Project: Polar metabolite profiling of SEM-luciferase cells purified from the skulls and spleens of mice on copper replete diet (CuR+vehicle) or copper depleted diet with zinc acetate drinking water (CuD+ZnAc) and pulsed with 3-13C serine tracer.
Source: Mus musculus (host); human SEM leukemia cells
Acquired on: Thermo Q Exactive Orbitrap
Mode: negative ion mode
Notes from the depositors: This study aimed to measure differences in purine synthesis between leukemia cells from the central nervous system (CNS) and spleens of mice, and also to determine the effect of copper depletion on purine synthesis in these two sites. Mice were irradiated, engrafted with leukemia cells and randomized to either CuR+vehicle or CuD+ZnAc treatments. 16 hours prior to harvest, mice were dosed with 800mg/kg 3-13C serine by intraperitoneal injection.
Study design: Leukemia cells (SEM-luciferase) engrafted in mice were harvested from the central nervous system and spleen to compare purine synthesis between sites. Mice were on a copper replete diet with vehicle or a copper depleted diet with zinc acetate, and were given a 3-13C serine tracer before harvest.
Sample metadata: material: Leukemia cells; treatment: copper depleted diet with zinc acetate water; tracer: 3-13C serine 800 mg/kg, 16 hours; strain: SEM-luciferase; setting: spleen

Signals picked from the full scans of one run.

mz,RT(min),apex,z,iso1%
99.009,8.57,9.1e6,-,-
323.063,8.57,3.3e6,-,-
359.044,8.59,4.5e7,1,15
358.048,8.59,1.3e7,-,-
174.964,8.59,1.2e7,-,-
277.057,8.61,1.2e7,-,-
406.010,8.63,5.6e6,-,-
681.099,8.63,4.3e6,1,29
489.086,8.65,1.8e7,1,27
665.120,8.65,1.1e7,1,38
687.104,8.65,3.3e6,-,-
146.046,8.67,5.5e7,1,5
147.030,8.67,1.7e7,-,-
157.022,8.67,1.1e7,2,12
573.033,8.67,1.1e7,1,20
291.084,8.67,6.8e6,-,-
627.116,8.67,6.2e6,-,-
182.010,8.67,4.6e6,-,-
505.064,8.67,4.0e6,-,-
313.054,8.69,1.6e8,1,18
156.023,8.69,7.9e7,2,14
628.118,8.69,4.1e6,1,60
102.056,8.69,3.4e6,-,-
367.053,8.71,4.0e7,1,13
154.999,8.71,2.4e7,1,8
138.020,8.71,1.6e7,-,-
164.012,8.71,1.1e7,-,-
128.036,8.71,1.1e7,-,-
397.000,8.71,8.4e6,1,15
309.020,8.71,8.1e6,1,14
329.031,8.71,7.5e6,-,-
511.068,8.71,3.7e6,-,-
106.996,8.73,1.7e7,-,-
94.981,8.73,1.1e7,-,-
135.030,8.78,1.3e7,-,-
123.999,8.78,1.0e7,-,-
214.049,8.78,4.6e6,-,-
375.039,8.80,2.0e7,1,15
111.009,8.80,1.0e7,-,-
157.015,8.80,6.6e6,-,-
